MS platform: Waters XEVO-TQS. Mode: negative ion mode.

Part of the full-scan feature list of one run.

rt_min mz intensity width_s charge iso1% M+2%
1.67 304.781 1.1e6 33 - - -
1.67 284.291 1.0e6 31 - - -
1.67 393.460 8.8e5 16 - - -
1.67 216.609 8.5e5 24 - - -
1.70 213.151 1.3e7 51 - - -
1.70 213.215 9.5e6 61 - - -
1.70 213.279 7.6e6 51 - - -
1.70 194.837 2.1e6 14 - - -
1.70 229.224 1.7e6 37 - - -
1.70 195.221 1.6e6 39 - - -
1.70 147.898 1.5e6 37 - - -
1.70 189.458 1.3e6 27 - - -
1.70 196.694 1.2e6 27 - - -
1.73 169.991 2.9e6 18 - - -
1.73 170.055 2.9e6 33 - - -
1.73 169.927 2.2e6 29 - - -
1.73 135.026 2.2e6 14 - - -
1.73 170.183 2.1e6 29 - - -
1.73 207.772 1.8e6 84 - - -
1.73 324.695 1.5e6 29 - - -
1.73 295.625 1.5e6 65 - - -
1.73 296.841 1.2e6 33 - - -
1.77 212.703 1.2e7 55 - - -
1.77 195.093 3.0e6 8 - - -
1.77 207.900 3.0e6 10 - - -
1.77 169.607 2.6e6 22 - - -
1.77 169.543 2.2e6 55 - - -
1.77 188.562 2.1e6 67 - - -
1.77 134.834 1.7e6 12 - - -
1.77 178.636 1.7e6 29 - - -
1.77 133.041 1.4e6 18 - - -
1.77 208.348 1.3e6 14 - - -
1.77 213.855 1.3e6 29 - - -
1.77 221.283 9.2e5 12 - - -
1.80 169.415 1.0e7 59 - - -
1.80 213.343 7.2e6 45 - - -
1.80 514.275 3.1e6 6 - - -
1.80 132.913 1.7e6 41 - - -
1.80 195.285 1.7e6 59 - - -
1.80 214.432 1.5e6 35 - - -
